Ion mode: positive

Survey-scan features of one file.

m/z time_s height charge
111.524 608 3.3e1 -
156.983 608 1.5e1 -
100.509 609 3.8e1 -
223.988 609 1.0e1 -
142.956 609 6.1e0 -
169.980 610 1.1e1 -
699.295 610 6.1e0 -
201.008 610 1.7e1 -
157.999 611 2.1e1 -
110.515 611 7.8e0 -
143.961 611 2.7e1 -
112.518 611 2.2e1 -
171.998 611 2.0e1 -
102.035 611 1.1e1 -
144.974 611 8.1e0 -
110.529 611 8.1e0 -
145.952 612 1.4e1 -
101.505 612 4.1e0 -
182.981 613 3.6e1 -
126.970 613 9.1e0 -
139.984 613 2.7e1 -
119.053 613 9.2e0 -
338.247 614 9.1e0 -
125.975 614 6.1e0 -
141.002 615 1.8e1 -
130.968 615 6.0e1 -
184.989 615 5.8e1 -
113.015 616 1.6e1 -
115.990 616 6.1e0 -
159.962 616 2.0e1 -
200.997 617 8.8e0 -
282.910 617 1.5e1 -
141.964 618 6.4e1 -
142.964 618 9.0e0 -
124.960 619 6.1e0 -
125.955 620 6.1e0 -
182.980 621 4.6e1 -
100.509 621 3.1e1 -
112.517 622 2.2e1 -
446.259 622 3.0e0 -
110.517 623 1.7e1 -
109.519 623 5.1e0 -
354.908 624 4.1e0 -
169.977 624 1.3e1 -
143.951 625 2.0e1 -
130.003 625 9.1e0 -
100.514 626 3.9e1 -
145.932 626 1.3e1 -
130.025 626 5.8e0 -
144.997 626 5.1e0 -
176.966 627 6.2e0 -
140.992 628 1.9e1 -
101.511 628 7.1e0 -
111.521 628 4.2e1 -
113.967 628 3.9e1 -
113.015 629 1.9e1 -
102.093 629 6.1e0 -
101.074 630 1.7e1 -
100.013 630 7.9e0 -
187.942 630 6.1e0 -
186.964 631 9.1e1 -
143.962 631 3.1e1 -
126.964 632 9.1e0 -
100.508 632 2.8e1 -
130.010 633 1.2e1 -
113.019 633 2.6e1 -
139.019 634 1.5e1 -
110.523 634 9.1e0 -
1032.568 634 7.1e0 -
100.510 635 2.8e1 -
128.948 635 2.1e1 -
147.962 636 1.2e1 -
130.967 636 6.2e1 -
142.991 636 1.1e1 -
149.955 637 1.0e1 -
184.986 637 7.2e1 -
115.956 639 8.1e0 -
101.039 639 9.1e0 -
286.899 640 5.1e0 -
113.971 641 3.7e1 -
101.063 641 1.6e1 -
100.511 642 3.3e1 -
112.523 642 2.3e1 -
130.973 643 5.4e1 -
101.012 643 7.1e0 -
128.955 643 2.4e1 -
141.962 644 6.4e1 -
115.965 644 1.1e1 -
153.019 644 4.1e0 -
154.984 645 2.2e1 -
303.866 645 1.0e1 -
128.038 645 5.1e0 -
143.965 646 3.0e1 -
141.006 646 1.4e1 -
101.514 646 8.1e0 -
174.968 647 4.1e0 -
128.950 648 1.8e1 -
160.962 648 3.0e0 -
113.965 648 3.6e1 -
236.954 649 1.4e1 -
